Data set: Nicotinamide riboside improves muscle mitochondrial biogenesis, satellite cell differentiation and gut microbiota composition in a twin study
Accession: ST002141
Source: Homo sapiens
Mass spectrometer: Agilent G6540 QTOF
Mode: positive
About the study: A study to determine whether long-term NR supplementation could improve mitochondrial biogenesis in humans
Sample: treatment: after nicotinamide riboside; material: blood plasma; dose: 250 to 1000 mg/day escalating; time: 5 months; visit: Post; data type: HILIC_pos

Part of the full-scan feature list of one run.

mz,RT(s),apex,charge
619.256,76,6.5e2,-
705.576,76,6.3e2,-
1032.709,76,5.4e2,-
280.235,76,4.8e2,-
365.346,76,4.5e2,-
352.325,76,3.8e2,-
598.387,77,1.6e3,-
502.329,77,1.6e3,-
1029.688,77,1.3e3,-
601.266,77,1.1e3,-
591.455,77,9.9e2,-
609.229,77,8.3e2,-
596.369,77,7.9e2,-
628.497,77,6.5e2,-
257.224,77,6.5e2,-
199.132,77,5.5e2,-
598.316,77,5.1e2,-
1279.916,77,4.7e2,-
688.523,77,4.6e2,-
590.454,77,1.4e3,-
466.330,77,1.2e3,-
975.677,77,9.2e2,1
1277.903,77,8.0e2,-
271.167,77,7.5e2,-
347.313,77,4.1e2,-
251.155,77,3.8e2,-
512.416,78,2.1e3,-
1037.656,78,1.5e3,1
152.071,78,9.5e2,-
1253.906,78,8.3e2,1
574.319,78,8.1e2,-
266.223,78,6.7e2,-
1281.931,78,5.4e2,-
137.115,78,5.3e2,-
131.162,78,4.0e2,-
691.539,79,6.5e2,-
1096.603,79,5.6e2,-
689.521,79,5.3e2,-
340.259,79,5.2e2,-
1003.672,79,5.0e2,-
319.287,79,4.3e2,-
590.322,79,1.4e3,-
606.297,79,1.0e3,-
242.221,79,6.5e2,-
312.156,79,6.4e2,-
213.196,79,4.7e2,-
309.298,79,3.9e2,-
226.159,80,1.6e3,-
590.380,80,1.5e3,1
562.423,80,1.0e3,-
582.296,80,9.9e2,-
1062.660,80,6.7e2,-
171.149,80,4.0e2,-
272.186,80,1.4e3,-
776.514,80,1.1e3,-
175.987,80,8.0e2,-
702.547,80,6.4e2,-
219.013,80,6.3e2,-
623.287,80,6.2e2,-
356.193,80,4.5e2,-
562.327,81,1.7e3,1
172.120,81,1.6e3,-
111.091,81,5.1e2,-
234.221,81,5.0e2,-
152.022,82,1.1e3,-
136.048,82,1.0e3,-
148.112,82,6.8e2,-
72.044,82,4.4e2,-
86.096,83,1.7e3,-
302.197,83,1.6e3,-
672.290,83,1.4e3,-
1589.051,83,1.1e3,1
1083.664,83,6.7e2,-
169.098,83,6.3e2,-
1098.630,83,5.9e2,-
396.164,84,1.5e3,-
621.271,84,1.0e3,-
1587.034,84,8.5e2,1
1055.703,84,7.1e2,-
350.181,84,5.5e2,-
1096.614,84,5.3e2,-
1082.654,84,4.3e2,-
217.015,84,1.3e3,-
534.357,84,1.2e3,-
1053.686,84,8.8e2,-
532.340,84,7.3e2,-
1107.620,84,6.6e2,-
1585.021,84,6.5e2,1
523.219,84,5.5e2,-
339.289,84,5.5e2,-
580.411,84,5.4e2,-
549.316,84,3.8e2,-
330.229,85,1.5e3,-
619.257,85,8.2e2,-
526.861,85,4.6e2,-
271.163,85,4.3e2,-
987.643,85,2.2e3,1
512.409,85,1.8e3,-
1104.601,85,1.1e3,-
582.261,85,7.1e2,-
257.113,85,5.7e2,-
1068.584,85,5.2e2,-
339.348,85,4.9e2,-
1028.697,86,2.0e3,-
963.640,86,1.5e3,1
142.087,86,1.3e3,-
337.275,86,1.1e3,1
578.393,86,9.8e2,-
1054.635,86,9.1e2,1
1277.901,86,6.5e2,1
1043.138,87,9.4e2,-
1532.984,87,8.7e2,1
1080.601,87,8.2e2,-
554.392,87,1.7e3,1
104.107,87,1.1e3,-
1053.627,87,6.7e2,-
671.322,87,4.3e2,-
670.329,87,3.8e2,-
313.273,88,1.8e3,1
497.244,88,1.7e3,-
1030.129,88,1.4e3,1
523.296,88,9.5e2,-
770.459,88,7.0e2,2
1278.298,88,5.3e2,2
582.424,88,5.0e2,-
1508.991,88,1.9e3,1
1018.126,88,1.7e3,-
1044.584,88,1.1e3,1
1253.900,88,7.4e2,1
1082.560,88,4.8e2,-
1485.990,89,8.6e2,-
1035.642,89,5.9e2,1
540.308,89,5.5e2,-
672.523,89,5.0e2,-
283.239,89,3.9e2,-
1011.642,90,2.2e3,1
506.359,90,1.9e3,1
595.256,90,1.4e3,1
208.134,90,1.3e3,-
385.274,90,1.2e3,-
506.325,90,9.4e2,-
476.313,90,8.1e2,-
768.537,90,5.3e2,-
145.985,90,3.9e2,-
532.280,90,1.0e3,-
999.649,90,8.4e2,1
289.291,90,3.8e2,-
640.318,91,1.8e3,1
158.105,91,6.9e2,-
283.175,91,5.4e2,-
168.124,91,4.6e2,-
155.118,91,4.6e2,-
1126.509,91,4.1e2,-
132.102,91,1.8e3,-
504.307,91,1.6e3,1
480.310,91,1.3e3,-
500.354,91,6.4e2,-
220.134,91,6.2e2,-
630.182,91,6.0e2,-
632.182,91,4.3e2,-
174.125,91,3.9e2,-
394.315,91,3.8e2,-
286.104,92,2.0e3,-
319.165,92,1.7e3,-
154.062,92,1.7e3,-
336.316,92,1.1e3,-
409.371,92,6.6e2,-
385.352,92,6.4e2,-
242.222,92,6.1e2,-
213.196,92,5.1e2,-
515.413,92,4.7e2,-
675.541,92,4.2e2,-
309.298,92,4.1e2,-
1206.434,92,4.1e2,-
746.565,92,3.9e2,-
250.106,93,2.1e3,-
227.175,93,9.4e2,-
311.312,93,9.3e2,-
574.318,93,8.9e2,-
226.180,93,8.9e2,-
243.135,93,7.5e2,-
541.449,93,6.3e2,-
262.251,93,5.8e2,-
601.471,93,4.8e2,-
794.602,93,4.1e2,-
181.084,93,8.2e2,-
475.281,93,5.8e2,-
538.538,93,5.5e2,-
532.435,93,5.3e2,-
480.343,94,1.7e3,1
60.080,94,1.2e3,-
506.265,94,9.9e2,1
301.119,94,6.9e2,-
143.075,94,5.9e2,-
302.197,94,5.7e2,-
146.060,94,5.6e2,-
208.171,94,4.1e2,-
429.337,94,3.8e2,-
935.611,95,1.5e3,-
189.075,95,1.0e3,-
